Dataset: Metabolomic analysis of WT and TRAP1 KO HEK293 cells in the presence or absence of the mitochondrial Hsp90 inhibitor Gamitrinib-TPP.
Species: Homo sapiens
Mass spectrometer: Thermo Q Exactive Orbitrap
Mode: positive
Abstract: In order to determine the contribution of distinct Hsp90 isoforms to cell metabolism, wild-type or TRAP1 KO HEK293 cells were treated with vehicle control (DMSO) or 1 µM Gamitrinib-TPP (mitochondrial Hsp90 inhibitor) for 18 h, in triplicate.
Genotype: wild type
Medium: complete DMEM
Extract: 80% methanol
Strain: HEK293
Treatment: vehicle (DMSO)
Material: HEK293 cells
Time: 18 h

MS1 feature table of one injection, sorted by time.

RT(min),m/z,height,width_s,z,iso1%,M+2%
12.82,100.021,2.2e4,15,-,-,-
12.82,98.984,1.8e4,21,-,-,-
12.84,353.921,1.7e5,31,-,-,-
12.84,414.884,6.7e4,38,-,-,-
12.84,531.864,6.1e4,25,-,-,-
12.84,263.028,4.7e4,44,-,-,-
12.84,684.255,4.7e4,20,-,-,-
12.84,196.961,4.4e4,15,-,-,-
12.84,556.793,4.3e4,21,-,-,-
12.84,400.901,4.2e4,17,-,-,-
12.84,357.934,3.9e4,43,-,-,-
12.84,658.741,3.8e4,18,-,-,-
12.84,140.011,2.8e4,15,-,-,-
12.84,629.841,2.4e4,26,-,-,-
12.86,146.980,1.3e5,55,-,-,-
12.86,654.770,6.6e4,25,-,-,-
12.86,396.861,4.5e4,41,-,-,-
12.86,218.943,4.3e4,26,-,-,-
12.86,116.011,3.3e4,19,-,-,-
12.86,256.928,2.0e4,40,-,-,-
12.86,88.039,2.0e4,18,-,-,-
12.86,392.915,1.8e4,9,-,-,-
12.86,732.772,1.7e4,26,-,-,-
12.88,414.897,4.4e4,27,-,-,-
12.88,439.842,4.0e4,23,1,40,-
12.88,492.008,3.3e4,15,-,-,-
12.88,260.053,3.2e4,17,-,-,-
12.88,161.993,2.3e4,21,-,-,-
12.88,316.961,2.1e4,75,-,-,-
12.90,454.816,5.7e4,30,-,-,-
12.90,536.819,4.7e4,30,-,-,-
12.90,493.854,3.3e4,30,-,-,-
12.90,634.797,2.8e4,28,-,-,-
12.92,460.824,2.2e5,31,-,-,-
12.92,540.834,9.2e4,28,-,-,-
12.92,578.775,8.7e4,30,-,-,-
12.92,498.809,7.2e4,34,-,-,-
12.92,557.860,5.0e4,30,-,-,-
12.92,514.837,3.9e4,22,-,-,-
12.92,702.749,3.2e4,31,-,-,-
12.92,96.056,3.1e4,386,-,-,-
12.92,697.793,2.7e4,23,-,-,-
12.92,811.729,2.5e4,23,-,-,-
12.92,337.893,2.0e4,32,-,-,-
12.92,187.180,1.9e4,386,-,-,-
12.92,111.067,1.8e4,157,-,-,-
12.92,638.741,1.7e4,32,-,-,-
12.94,283.019,9.1e4,22,-,-,-
12.94,676.752,6.3e4,31,-,-,-
12.94,562.816,5.7e4,35,-,-,-
12.94,482.806,3.8e4,32,-,-,-
12.94,558.801,3.2e4,34,-,-,-
12.94,282.924,2.8e4,45,-,-,-
12.94,202.123,2.5e4,389,-,-,-
12.94,441.111,2.1e4,12,-,-,-
12.94,464.839,2.1e4,31,-,-,-
12.97,243.026,1.3e5,21,-,-,-
12.97,476.798,3.9e4,32,-,-,-
12.97,410.123,2.9e4,13,-,-,-
12.97,124.076,2.8e4,410,-,-,-
12.97,416.872,2.8e4,43,-,-,-
12.97,384.872,2.1e4,45,-,-,-
12.97,678.760,1.9e4,23,-,-,-
12.99,242.642,1.6e5,12,2,20,-
12.99,278.063,5.8e4,22,-,-,-
12.99,206.066,3.7e4,17,-,-,-
12.99,584.798,2.3e4,36,-,-,-
12.99,656.778,2.2e4,34,-,-,-
12.99,534.856,2.2e4,32,-,-,-
12.99,120.966,2.1e4,27,-,-,-
13.01,291.130,1.5e5,13,1,11,-
13.01,600.800,2.5e4,43,-,-,-
13.01,484.117,2.4e4,12,-,-,-
13.03,358.876,2.6e5,44,-,-,-
13.03,261.037,1.1e5,20,-,-,-
13.03,436.866,2.2e4,43,-,-,-
13.03,413.887,2.0e4,43,-,-,-
13.05,460.867,4.2e4,45,-,-,-
13.05,698.734,3.9e4,32,-,-,-
13.05,100.039,3.3e4,102,-,-,-
13.05,600.756,3.2e4,28,-,-,-
13.05,324.129,3.0e4,13,-,-,-
13.05,816.685,2.9e4,28,-,-,-
13.05,838.668,2.2e4,28,-,-,-
13.05,580.783,2.1e4,28,-,-,-
13.05,374.850,2.0e4,45,-,-,-
13.07,152.071,5.0e4,432,-,-,-
13.07,231.043,2.6e4,13,-,-,-
13.07,617.827,2.6e4,39,-,-,-
13.10,436.879,4.3e4,39,-,-,-
13.10,520.791,2.2e4,41,-,-,-
13.12,379.916,1.9e4,47,-,-,-
13.14,240.925,2.0e5,47,-,-,-
13.14,338.902,7.1e4,45,-,-,-
13.14,367.135,6.2e4,21,-,-,-
13.14,219.005,4.3e4,16,-,-,-
13.14,724.730,2.0e4,34,-,-,-
13.16,305.080,7.8e4,22,-,-,-
13.16,256.899,3.3e4,48,-,-,-
13.16,622.782,3.2e4,35,-,-,-
13.16,458.861,3.2e4,35,-,-,-
13.16,290.063,1.9e4,14,-,-,-
13.18,313.029,6.1e4,18,-,-,-
13.18,237.016,3.2e4,16,-,-,-
13.21,243.074,1.8e5,35,1,7,-
13.21,273.037,1.3e5,18,1,9,-
13.21,308.074,2.3e4,16,-,-,-
13.23,291.048,4.7e4,16,-,-,-
13.23,172.060,2.1e4,18,-,-,-
13.23,644.764,2.0e4,27,-,-,-
13.25,310.095,5.9e4,14,-,-,-
13.25,265.056,3.0e4,27,-,-,-
13.25,85.028,1.8e4,13,-,-,-
13.25,551.994,1.7e4,9,-,-,-
13.27,262.907,1.8e5,38,-,-,-
13.27,380.858,1.7e5,35,-,-,-
13.27,427.095,8.8e4,14,1,17,-
13.27,452.054,6.4e4,14,-,-,-
13.27,304.906,3.8e4,35,-,-,-
13.27,504.831,2.4e4,30,-,-,-
13.27,449.077,1.7e4,9,-,-,-
13.29,190.071,1.0e5,16,-,-,-
13.29,274.092,7.6e4,14,-,-,-
13.29,500.023,5.8e4,16,-,-,-
13.29,418.843,5.1e4,39,-,-,-
13.29,348.069,4.0e4,16,-,-,-
13.29,108.068,2.3e4,99,-,-,-
13.29,402.840,2.2e4,26,-,-,-
13.29,77.527,2.2e4,16,-,-,-
13.29,482.996,1.9e4,14,-,-,-
13.29,229.980,1.8e4,10,-,-,-
13.31,478.835,7.8e4,31,-,-,-
13.31,500.817,4.3e4,26,-,-,-
13.31,88.039,2.3e4,19,-,-,-
13.31,338.876,2.2e4,26,-,-,-
13.33,158.922,8.0e4,49,-,-,-
13.33,278.910,3.6e4,39,-,-,-
13.33,396.832,3.0e4,30,-,-,-
13.33,440.825,2.4e4,27,-,-,-
13.33,462.850,1.8e4,26,-,-,-
13.36,296.097,1.4e5,17,1,12,-
13.36,159.076,8.7e4,17,-,-,-
13.36,318.079,1.8e4,8,-,-,-
13.36,205.155,1.8e4,19,-,-,-
13.38,207.998,7.3e4,16,-,-,-
13.38,360.883,5.6e4,34,-,-,-
13.38,300.892,5.5e4,17,-,-,-
13.38,382.865,2.8e4,32,-,-,-
13.38,459.172,1.9e4,14,-,-,-
13.38,278.087,1.8e4,14,-,-,-
13.40,353.119,7.9e4,17,-,-,-
13.40,564.798,2.7e4,19,-,-,-
13.40,178.993,2.1e4,10,-,-,-
13.40,343.040,2.1e4,23,-,-,-
13.40,142.050,2.0e4,25,-,-,-
13.42,303.047,6.4e4,26,-,-,-
13.42,278.881,4.0e4,35,-,-,-
13.46,272.053,4.2e4,15,-,-,-
13.46,611.026,3.8e4,16,-,-,-
13.46,154.086,2.2e4,433,-,-,-
13.49,321.058,3.9e4,14,-,-,-
13.49,366.097,2.1e4,10,-,-,-
13.51,402.978,1.9e4,18,-,-,-
13.53,589.044,1.5e5,16,1,22,-
13.53,283.019,9.3e4,18,-,-,-
13.53,364.065,4.0e4,16,-,-,-
13.53,823.903,2.5e4,22,-,-,-
13.53,665.039,2.4e4,16,-,-,-
13.53,400.244,2.0e4,132,-,-,-
13.55,605.980,1.0e5,19,-,-,-
13.55,239.139,5.3e4,91,-,-,-
13.55,470.144,3.5e4,18,-,-,-
13.55,207.005,2.8e4,15,-,-,-
13.55,218.984,2.7e4,27,-,-,-
13.55,284.053,2.5e4,13,-,-,-
13.55,279.005,1.7e4,79,-,-,-
13.57,725.925,1.6e5,20,1,27,17
13.57,225.016,9.6e4,15,-,-,-
13.57,567.062,4.7e4,14,-,-,-
13.57,200.023,3.8e4,22,-,-,-
13.57,538.083,3.2e4,13,-,-,-
13.57,260.011,3.1e4,23,-,-,-
13.57,768.032,2.9e4,13,-,-,-
13.57,124.024,2.6e4,23,-,-,-
13.57,515.112,2.3e4,9,-,-,-
13.57,333.058,1.9e4,19,-,-,-
13.59,278.063,2.1e5,15,1,10,-
13.59,261.037,1.7e5,16,-,-,-
13.59,551.953,1.6e5,15,1,23,18
13.59,241.049,1.5e5,22,1,10,-
13.59,747.907,1.1e5,23,1,24,19
13.59,243.026,9.9e4,15,-,-,-
13.59,649.932,8.7e4,19,1,25,17
13.59,586.976,6.8e4,15,-,-,-
13.59,127.039,6.1e4,16,-,-,-
13.59,155.118,6.1e4,194,-,-,-
13.59,608.004,5.2e4,15,1,42,-
13.59,567.969,4.7e4,22,-,-,-
13.59,240.065,2.9e4,18,-,-,-
13.59,531.990,2.4e4,18,-,-,-
13.59,567.931,2.0e4,15,-,-,-
13.59,230.231,2.0e4,126,-,-,-
13.59,790.012,1.9e4,11,-,-,-
13.59,102.066,1.9e4,225,-,-,-
13.61,546.999,2.5e5,15,1,20,17
13.61,199.039,1.3e5,16,-,-,-
13.61,589.009,1.1e5,15,1,16,-
13.61,183.062,1.0e5,24,-,-,-
13.61,589.992,9.0e4,18,1,23,-
13.61,631.020,8.8e4,11,1,23,16
13.61,207.078,3.4e4,18,-,-,-
13.61,318.040,2.7e4,13,-,-,-
13.61,769.890,2.7e4,27,-,-,-
13.61,166.054,2.5e4,27,-,-,-
13.61,218.034,2.5e4,15,-,-,-
13.61,141.091,2.5e4,386,-,-,-
13.61,741.903,2.4e4,20,-,-,-
13.61,186.185,2.0e4,371,-,-,-
13.61,157.086,1.8e4,371,-,-,-
13.63,194.085,7.8e4,22,-,-,-
13.63,140.002,7.3e4,19,-,-,-
13.63,545.959,7.1e4,18,-,-,-
13.63,136.112,5.1e4,438,-,-,-
13.63,359.085,3.4e4,14,-,-,-
13.63,668.975,1.8e4,9,-,-,-
13.63,136.056,1.8e4,22,-,-,-
13.63,202.056,1.7e4,20,-,-,-
13.65,262.050,9.8e4,18,-,-,-
13.65,175.144,7.8e4,24,-,-,-
13.65,530.989,7.3e4,23,-,-,-
13.65,507.964,6.6e4,15,-,-,-
13.65,208.075,4.8e4,22,-,-,-
13.65,228.196,3.7e4,195,-,-,-
13.65,643.926,3.2e4,19,-,-,-
13.65,224.088,3.0e4,20,-,-,-
13.65,647.936,2.3e4,23,-,-,-
13.65,665.909,2.3e4,20,-,-,-
13.65,158.012,2.3e4,23,-,-,-
13.65,185.059,2.0e4,16,-,-,-
13.65,241.155,1.9e4,67,-,-,-
13.67,258.110,4.4e4,25,-,-,-
13.67,912.005,2.7e4,18,-,-,-
13.67,282.118,2.7e4,16,-,-,-
13.67,669.918,2.7e4,27,-,-,-
13.67,153.066,2.0e4,156,-,-,-
13.67,684.953,1.8e4,14,-,-,-
13.69,309.129,1.3e5,9,-,-,-
13.69,551.968,8.3e4,25,-,-,-
13.72,195.977,2.4e4,17,-,-,-
13.72,671.916,2.3e4,22,-,-,-
13.74,589.953,3.0e4,28,-,-,-
13.78,426.991,1.3e5,16,1,12,-
13.78,137.065,6.5e4,32,-,-,-
13.78,448.973,4.3e4,13,-,-,-
13.78,164.057,2.3e4,34,-,-,-
13.80,137.059,2.1e4,31,-,-,-
13.80,299.085,1.9e4,9,-,-,-
13.82,744.082,1.2e5,13,1,25,-
13.82,766.064,1.9e4,10,-,-,-
13.85,177.051,9.1e4,13,-,-,-
13.85,134.045,5.7e4,16,-,-,-
13.85,326.888,1.8e4,13,-,-,-
13.87,240.925,1.1e5,19,-,-,-
13.87,158.922,8.4e4,18,-,-,-
13.87,382.866,2.8e4,17,-,-,-
13.87,478.835,2.4e4,18,-,-,-
13.87,484.832,2.2e4,16,-,-,-
13.87,500.818,2.1e4,16,-,-,-
13.87,440.825,1.9e4,14,-,-,-
13.87,338.902,1.8e4,16,-,-,-
13.89,262.907,1.7e5,18,-,-,-
13.89,199.033,7.8e4,12,-,-,-
13.89,300.892,7.8e4,16,-,-,-
13.89,380.858,7.7e4,17,-,-,-
13.89,221.014,2.8e4,13,-,-,-
13.89,564.798,2.0e4,14,-,-,-
13.91,322.874,2.3e4,16,-,-,-
13.91,290.098,2.2e4,23,-,-,-
13.93,404.866,1.8e4,19,-,-,-
13.95,176.038,1.8e5,17,1,8,-
13.95,263.087,2.6e4,14,-,-,-
13.95,158.027,1.7e4,13,-,-,-
13.98,295.996,8.6e4,15,-,-,-
14.00,348.140,3.3e4,17,-,-,-
14.02,426.007,4.3e4,19,-,-,-
14.02,252.144,2.3e4,293,-,-,-
14.02,173.165,1.8e4,388,-,-,-
14.04,158.165,9.9e4,39,-,-,-
14.04,340.081,9.7e4,11,-,-,-
14.04,246.110,3.7e4,20,-,-,-
14.04,613.117,3.6e4,14,-,-,-
14.04,188.176,3.2e4,43,-,-,-
14.04,105.074,3.0e4,57,-,-,-
14.04,292.009,2.1e4,15,-,-,-
14.04,282.118,2.0e4,14,-,-,-
14.06,657.123,1.8e5,18,1,24,11
14.06,651.115,9.6e4,15,1,21,-
14.06,270.058,3.5e4,17,-,-,-
14.06,244.191,3.1e4,232,-,-,-
14.06,733.116,2.8e4,16,-,-,-
14.06,202.071,2.5e4,18,-,-,-
14.06,318.130,2.3e4,13,-,-,-
14.06,250.051,2.2e4,14,-,-,-
14.06,70.569,2.2e4,16,-,-,-
14.06,399.145,2.1e4,15,-,-,-
14.06,886.166,1.9e4,10,-,-,-
14.08,262.051,1.6e5,11,-,-,-
14.08,175.119,3.9e4,27,-,-,-
14.08,484.117,3.2e4,11,-,-,-
14.10,70.570,5.1e4,15,-,-,-
14.10,146.165,4.3e4,39,-,-,-
14.10,340.028,2.9e4,15,-,-,-
14.10,824.246,2.2e4,10,-,-,-
14.10,170.092,2.1e4,105,-,-,-
14.10,537.166,1.8e4,353,-,-,-
14.12,307.083,2.6e5,13,2,26,-
14.12,205.155,2.6e5,15,1,10,-
14.12,198.209,5.4e4,5,-,-,-
14.12,755.100,3.2e4,19,-,-,-
14.12,568.139,2.7e4,10,-,-,-
14.12,613.241,1.8e4,10,-,-,-
14.14,395.087,7.7e4,14,-,-,-
14.14,679.105,3.3e4,19,-,-,-
14.14,821.134,2.5e4,11,-,-,-
14.14,735.094,2.5e4,15,-,-,-
14.17,843.116,1.8e4,11,-,-,-
14.19,799.152,2.4e4,13,-,-,-
14.21,304.025,4.3e4,15,-,-,-
14.21,157.080,2.2e4,56,-,-,-
14.23,334.035,4.0e4,16,-,-,-
14.25,187.000,9.1e4,18,-,-,-
14.25,230.964,8.1e4,17,-,-,-
14.27,238.038,7.9e4,14,-,-,-
14.27,328.941,3.7e4,18,-,-,-
14.27,204.027,3.2e4,18,-,-,-
14.30,442.147,7.8e4,17,1,25,-
14.30,208.982,5.1e4,16,-,-,-
14.30,350.923,2.7e4,17,-,-,-
14.30,206.055,1.9e4,35,-,-,-
14.32,464.129,2.5e4,16,-,-,-
14.36,343.054,1.8e5,14,1,11,-
14.36,259.092,7.4e4,13,-,-,-
14.36,631.171,6.7e4,10,1,22,-
14.36,590.089,4.6e4,17,1,25,-
14.36,408.161,3.3e4,14,-,-,-
14.36,261.952,2.8e4,30,-,-,-
14.36,467.997,2.3e4,18,-,-,-
14.36,316.866,2.1e4,28,-,-,-
14.38,299.085,4.3e4,14,-,-,-
14.38,236.899,1.7e4,25,-,-,-
14.40,447.039,8.1e4,13,-,-,-
14.40,380.858,6.6e4,25,-,-,-
14.40,349.062,6.4e4,13,-,-,-
14.40,360.884,3.5e4,22,-,-,-
14.40,469.021,2.0e4,12,-,-,-
14.40,478.835,1.7e4,21,-,-,-
14.43,382.866,3.5e4,21,-,-,-
14.43,484.832,2.6e4,22,-,-,-
14.43,287.087,2.1e4,13,-,-,-
14.43,500.818,1.9e4,18,-,-,-
14.45,158.922,8.7e4,26,-,-,-
14.45,185.129,3.9e4,28,-,-,-
14.45,147.113,3.6e4,44,-,-,-
14.45,198.209,2.9e4,8,-,-,-
14.45,326.888,2.7e4,24,-,-,-
14.47,262.907,2.1e5,24,-,-,-
14.47,164.930,1.9e5,25,-,-,-
14.47,183.975,1.7e5,29,-,-,-
14.47,240.925,1.1e5,26,-,-,-
14.47,278.881,4.8e4,21,-,-,-
14.47,180.904,4.7e4,24,-,-,-
14.47,393.298,3.6e4,51,-,-,-
14.47,284.889,2.4e4,24,-,-,-
14.47,144.928,2.3e4,24,-,-,-
14.47,420.851,2.2e4,22,-,-,-
14.47,341.918,2.0e4,20,-,-,-
14.49,220.925,1.1e5,22,-,-,-
14.49,300.892,1.1e5,24,-,-,-
14.49,322.873,3.8e4,22,-,-,-
14.49,405.029,3.0e4,11,-,-,-
14.49,242.907,2.5e4,21,-,-,-
14.49,298.187,2.2e4,17,-,-,-
14.49,454.870,1.9e4,17,-,-,-
14.49,506.814,1.9e4,22,-,-,-
14.51,340.884,4.7e4,21,-,-,-
14.51,307.051,2.4e4,13,-,-,-
14.51,246.922,2.2e4,25,-,-,-
14.51,440.824,1.9e4,25,-,-,-
14.54,285.069,2.2e5,14,1,10,-
14.54,369.250,1.2e5,26,1,23,-
14.54,404.865,3.4e4,22,-,-,-
14.54,301.043,1.9e4,12,-,-,-
14.54,355.019,1.8e4,14,-,-,-
14.60,340.875,1.9e4,24,-,-,-
14.62,271.054,1.4e5,13,1,11,-
14.62,262.897,1.0e5,24,-,-,-
14.62,420.840,3.1e4,13,-,-,-
14.62,284.879,2.6e4,12,-,-,-
14.62,278.871,2.6e4,11,-,-,-
14.62,304.906,1.9e4,24,-,-,-
